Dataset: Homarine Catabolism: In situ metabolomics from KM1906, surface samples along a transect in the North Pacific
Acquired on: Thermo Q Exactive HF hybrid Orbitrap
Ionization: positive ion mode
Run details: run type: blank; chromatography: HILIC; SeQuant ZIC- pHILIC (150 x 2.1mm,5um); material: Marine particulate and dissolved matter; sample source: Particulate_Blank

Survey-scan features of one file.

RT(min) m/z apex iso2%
0.24 196.081 3.5e4 -
0.24 359.205 2.8e4 -
0.24 139.050 2.6e4 -
0.26 110.072 2.7e4 -
0.26 72.045 2.4e4 -
0.28 239.149 2.5e4 -
0.29 371.327 3.5e4 -
0.29 178.123 3.3e4 -
0.31 399.394 3.0e4 -
0.31 127.112 2.3e4 -
0.32 436.343 8.5e4 -
0.32 427.141 6.2e4 -
0.32 338.056 6.1e4 -
0.32 314.148 4.1e4 -
0.32 180.982 3.9e4 -
0.32 310.061 3.8e4 -
0.32 144.077 3.7e4 -
0.32 383.114 3.3e4 -
0.32 170.154 2.9e4 -
0.32 199.054 2.8e4 -
0.32 144.102 2.7e4 -
0.32 193.134 2.6e4 -
0.32 536.166 2.6e4 -
0.34 141.984 5.8e4 -
0.34 133.134 3.3e4 -
0.34 663.454 3.2e4 -
0.34 82.053 2.9e4 -
0.34 126.092 2.3e4 -
0.35 88.113 9.2e4 -
0.35 91.030 9.2e4 -
0.35 184.038 4.4e4 -
0.35 425.267 2.9e4 -
0.35 123.081 2.3e4 -
0.37 144.081 3.0e4 -
0.37 101.060 3.0e4 -
0.38 286.213 4.9e4 -
0.38 243.055 4.0e4 -
0.38 169.002 3.7e4 -
0.38 91.051 2.4e4 -
0.40 316.285 2.8e4 -
0.42 227.338 2.8e4 -
0.43 261.121 3.1e4 -
0.46 158.097 3.3e4 -
0.46 218.212 2.9e4 -
0.46 229.199 2.8e4 -
0.48 103.051 2.6e4 -
0.48 306.181 2.5e4 -
0.49 122.547 3.4e4 -
0.49 134.097 2.6e4 -
0.51 384.978 2.9e4 -
0.51 399.395 2.4e4 -
0.54 95.050 4.5e4 -
0.54 147.081 2.7e4 -
0.54 206.140 2.3e4 -
0.56 384.146 3.5e4 -
0.57 164.107 2.3e4 -
0.59 94.547 4.8e4 -
0.59 344.299 2.6e4 -
0.59 356.280 2.3e4 -
0.60 437.346 3.1e4 -
0.60 107.086 2.3e4 -
0.62 261.243 2.9e4 -
0.62 227.332 2.9e4 -
0.63 141.114 9.0e4 -
0.66 165.991 4.0e4 -
0.66 87.056 2.8e4 -
0.66 460.270 2.8e4 -
0.66 139.050 2.5e4 -
0.66 182.033 2.5e4 -
0.68 592.460 2.4e4 -
0.70 94.546 6.6e4 -
0.70 60.058 3.3e4 -
0.70 290.252 2.6e4 -
0.73 316.285 2.4e4 -
0.79 275.091 2.6e4 -
0.83 141.114 7.9e4 -
0.85 94.546 5.5e4 -
0.85 181.015 4.7e4 -
0.86 165.071 2.3e4 -
0.88 200.238 2.3e4 -
0.89 359.966 2.4e4 -
0.96 357.968 4.0e4 -
0.97 94.547 4.0e4 -
1.02 150.128 2.8e4 -
1.02 106.066 2.7e4 -
1.02 111.067 2.6e4 -
1.02 101.108 2.3e4 -
1.02 246.243 2.3e4 -
1.03 127.073 9.0e4 -
1.03 96.045 8.6e4 -
1.03 141.114 7.8e4 -
1.03 96.056 7.5e4 -
1.03 339.088 6.7e4 -
1.03 85.051 6.6e4 -
1.03 120.056 6.3e4 -
1.03 140.144 6.2e4 -
1.03 216.095 5.8e4 -
1.03 113.046 5.6e4 -
1.03 107.061 5.6e4 -
1.03 325.081 5.3e4 -
1.03 294.952 4.7e4 -
1.03 123.056 4.5e4 -
1.03 84.056 4.4e4 -
1.03 159.022 4.1e4 -
1.03 137.057 4.0e4 -
1.03 228.232 3.9e4 -
1.03 334.310 3.6e4 -
1.03 160.023 3.5e4 -
1.03 134.097 3.1e4 -
1.03 144.081 2.8e4 -
1.03 138.066 2.7e4 -
1.03 65.027 2.7e4 -
1.05 97.040 8.4e4 -
1.05 95.050 6.6e4 -
1.05 110.072 4.4e4 -
1.05 158.097 4.0e4 -
1.05 97.051 3.2e4 -
1.05 186.185 3.2e4 -
1.05 493.328 3.1e4 -
1.05 120.081 2.9e4 -
1.05 138.055 2.6e4 -
1.06 69.045 1.0e5 -
1.06 113.071 2.5e4 -
1.06 73.040 2.4e4 -
1.06 72.045 2.3e4 -
1.08 179.064 3.8e4 -
1.08 227.327 2.6e4 -
1.08 396.037 2.5e4 -
1.08 157.170 2.5e4 -
1.08 180.102 2.3e4 -
1.09 142.004 4.0e4 -
1.11 129.102 7.0e4 -
1.11 108.045 2.7e4 -
1.11 153.077 2.4e4 -
1.12 399.395 2.3e4 -
1.14 60.058 3.2e4 -
1.14 84.045 2.4e4 -
1.15 396.917 3.6e4 -
1.15 465.378 2.7e4 -
1.15 165.071 2.7e4 -
1.15 400.992 2.4e4 -
1.15 264.160 2.3e4 -
1.17 141.113 8.1e4 -
1.17 284.295 2.5e4 -
1.17 165.139 2.4e4 -
1.19 475.298 3.9e4 -
1.19 158.986 3.1e4 -
1.19 199.054 2.9e4 -
1.19 167.107 2.4e4 -
1.19 416.374 2.3e4 -
1.20 147.055 2.3e4 -
1.22 138.055 3.0e4 -
1.22 318.301 2.6e4 -
1.22 358.234 2.4e4 -
1.23 194.998 5.4e4 -
1.23 154.123 3.1e4 -
1.23 126.092 2.6e4 -
1.25 77.039 3.1e4 -
1.26 419.316 4.2e4 -
1.26 366.373 2.3e4 -
1.28 141.114 9.2e4 -
1.28 156.150 2.6e4 -
1.28 98.061 2.3e4 -
1.29 302.306 2.7e4 -
1.31 266.008 2.7e4 -
1.31 261.243 2.4e4 -
1.34 103.051 2.9e4 -
1.35 473.958 3.0e4 -
1.38 536.166 2.5e4 -
1.40 178.986 9.5e4 -
1.40 335.011 7.7e4 -
1.41 199.169 3.9e4 -
1.41 469.939 2.4e4 -
1.41 239.149 2.3e4 -
1.43 227.321 2.6e4 -
1.46 169.086 7.4e4 -
1.46 324.217 4.8e4 -
1.49 288.217 3.6e4 -
1.49 60.058 3.3e4 -
1.49 243.159 3.0e4 -
1.49 340.249 2.5e4 -
1.49 492.405 2.4e4 -
1.51 368.098 4.0e4 -
1.51 144.102 2.9e4 -
1.51 255.123 2.4e4 -
1.51 172.097 2.4e4 -
1.51 384.275 2.4e4 -
1.52 141.114 8.3e4 -
1.52 209.013 6.9e4 -
1.52 473.265 5.0e4 -
1.52 249.185 3.4e4 -
1.52 237.112 3.2e4 -
1.52 372.239 2.3e4 -
1.52 314.233 2.3e4 -
1.54 116.053 2.4e4 -
1.55 227.318 2.9e4 -
1.55 267.196 2.3e4 -
1.57 272.186 8.1e4 -
1.57 256.167 4.8e4 -
1.57 243.183 4.6e4 -
1.57 322.186 3.4e4 -
1.57 404.207 3.1e4 -
1.57 159.065 3.0e4 -
1.57 330.264 2.7e4 -
1.57 411.990 2.5e4 -
1.58 140.011 6.1e4 -
1.58 94.547 4.1e4 -
1.58 195.138 2.7e4 -
1.58 141.091 2.3e4 -
1.61 316.212 4.5e4 -
1.63 190.050 5.8e4 -
1.63 94.545 5.1e4 -
1.63 197.154 3.0e4 -
1.63 277.129 2.6e4 -
1.64 268.155 9.0e4 -
1.64 191.164 3.5e4 -
1.64 188.128 2.7e4 -
1.66 318.112 6.6e4 -
1.66 294.155 5.8e4 -
1.66 234.134 3.4e4 -
1.66 251.128 3.0e4 -
1.66 334.311 2.5e4 -
1.66 239.164 2.3e4 -
1.68 234.185 3.5e4 -
1.68 400.888 3.1e4 -
1.68 165.139 2.4e4 -
1.69 274.201 4.3e4 -
1.69 113.060 3.8e4 -
1.72 149.060 7.7e4 -
1.72 208.191 6.1e4 -
1.72 251.185 4.9e4 -
1.72 101.097 2.8e4 -
1.72 120.056 2.3e4 -
1.74 211.133 3.2e4 -
1.74 181.122 2.7e4 -
1.74 286.202 2.3e4 -
1.75 169.122 3.5e4 -
1.75 211.170 3.0e4 -
1.75 296.186 2.8e4 -
1.75 239.128 2.8e4 -
1.75 123.117 2.8e4 -
1.75 227.201 2.3e4 -
1.77 172.153 3.7e4 -
1.77 211.097 3.3e4 -
1.77 177.128 3.0e4 -
1.77 83.086 2.8e4 -
1.77 151.112 2.7e4 -
1.77 139.112 2.7e4 -
1.77 227.128 2.5e4 -
1.77 304.248 2.5e4 -
1.77 123.056 2.4e4 -
1.79 476.307 6.5e4 -
1.79 105.034 3.1e4 -
1.79 180.175 2.9e4 -
1.79 290.196 2.5e4 -
1.80 177.112 9.2e4 -
1.80 73.066 7.3e4 -
1.80 149.117 5.8e4 -
1.80 307.097 3.4e4 -
1.80 103.039 3.1e4 -
1.80 184.133 2.5e4 -
1.80 262.238 2.3e4 -
1.82 217.191 7.0e4 -
1.82 155.107 6.2e4 -
1.82 186.149 3.9e4 -
1.82 260.186 3.7e4 -
1.82 209.154 3.4e4 -
1.82 266.007 2.6e4 -
1.82 227.164 2.6e4 -
1.83 194.154 4.6e4 -
1.83 64.017 2.9e4 -
1.85 193.144 7.4e4 -
1.85 162.091 4.3e4 -
1.85 221.170 3.7e4 -
1.85 210.170 3.3e4 -
1.85 384.146 3.1e4 -
1.85 200.165 2.7e4 -
1.85 334.223 2.7e4 -
1.85 153.077 2.4e4 -
1.85 200.237 2.3e4 -
1.86 371.228 7.2e4 -
1.86 173.137 3.0e4 -
1.86 158.097 2.9e4 -
1.86 117.091 2.4e4 -
1.88 290.269 6.8e4 -
1.88 218.175 5.5e4 -
1.88 317.110 5.1e4 -
1.88 438.379 2.9e4 -
1.88 304.212 2.8e4 -
1.88 164.071 2.8e4 -
1.88 302.306 2.5e4 -
1.88 372.260 2.5e4 -
1.88 275.278 2.5e4 -
1.88 203.184 2.4e4 -
1.88 261.243 2.4e4 -
1.88 275.091 2.4e4 -
1.89 285.120 4.3e4 -
1.89 427.141 3.3e4 -
1.89 115.076 2.9e4 -
1.89 284.295 2.9e4 -
1.91 230.175 7.5e4 -
1.91 262.144 6.1e4 -
1.92 275.233 5.4e4 -
1.92 428.276 2.7e4 -
1.92 187.144 2.4e4 -
1.92 152.107 2.4e4 -
1.92 258.170 2.3e4 -
1.94 160.076 2.5e4 -
1.96 176.128 6.5e4 -
1.96 128.107 4.8e4 -
1.96 214.984 3.9e4 -
1.96 344.208 3.9e4 -
1.96 245.175 2.5e4 -
1.96 328.233 2.4e4 -
1.97 228.160 3.2e4 -
1.99 143.107 6.7e4 -
1.99 276.181 3.6e4 -
1.99 130.065 2.9e4 -
2.00 336.143 3.0e4 -
2.00 64.017 2.7e4 -
2.00 290.196 2.4e4 -
2.02 174.149 3.9e4 -
2.02 60.058 3.4e4 -
2.02 709.516 3.0e4 -
2.02 154.123 3.0e4 -
2.02 246.243 2.5e4 -
2.03 343.296 1.0e5 -
2.03 167.107 7.0e4 -
2.03 192.160 6.1e4 -
2.03 185.117 4.6e4 -
2.03 181.086 2.9e4 -
2.03 147.066 2.6e4 -
2.03 269.143 2.4e4 -
2.03 288.253 2.3e4 -
2.05 248.186 5.1e4 -
2.05 384.359 4.2e4 -
2.05 366.373 2.9e4 -
2.05 663.455 2.3e4 -
2.06 246.207 6.1e4 -
2.08 104.037 3.3e4 -
2.08 141.091 2.8e4 -
2.10 152.128 7.1e4 -
2.10 117.091 4.0e4 -
2.10 453.344 3.2e4 -
2.10 158.986 2.6e4 -
2.10 411.989 2.6e4 -
2.11 216.160 8.6e4 -
2.11 170.154 3.2e4 -
2.11 340.349 2.7e4 -
2.13 142.086 5.8e4 -
2.13 261.217 5.3e4 -
2.13 133.086 4.2e4 -
2.13 84.045 2.3e4 -
2.14 160.133 1.0e5 -
2.14 402.234 4.0e4 -
2.14 333.105 2.9e4 -
2.14 205.191 2.3e4 -
2.16 286.165 6.4e4 -
2.16 240.181 4.7e4 -
2.17 138.091 4.7e4 -
2.17 287.136 4.2e4 -
2.17 157.086 2.8e4 -
2.17 178.123 2.4e4 -
2.17 137.107 2.3e4 -
2.19 253.148 5.9e4 -
2.19 362.254 4.1e4 -
2.19 164.971 3.8e4 -
2.19 313.176 3.5e4 -
2.19 400.888 2.6e4 -
2.19 92.058 2.3e4 -
2.20 285.120 8.3e4 -
2.20 232.155 7.7e4 -
2.20 204.123 6.0e4 -
2.20 181.026 5.0e4 -
2.20 293.243 2.9e4 -
2.20 256.165 2.5e4 -
2.20 113.079 2.4e4 -
2.22 308.207 8.2e4 -
2.22 346.223 7.8e4 -
2.22 117.070 6.6e4 -
2.22 249.095 6.2e4 -
2.22 261.121 6.1e4 -
2.22 302.114 5.8e4 -
2.22 129.070 5.7e4 -
2.22 251.128 5.0e4 -
2.22 121.065 4.7e4 -
2.22 243.171 3.8e4 -
2.22 314.196 3.6e4 -
2.22 323.147 2.9e4 -
2.23 95.086 1.0e5 -
2.23 230.140 9.5e4 -
2.23 245.139 8.3e4 -
2.23 187.097 4.1e4 -
2.23 266.139 4.0e4 -
2.23 110.072 3.8e4 -
2.23 285.131 3.4e4 -
2.23 81.071 3.2e4 -
2.23 120.081 3.2e4 -
2.23 147.055 3.2e4 -
2.23 150.092 2.4e4 -
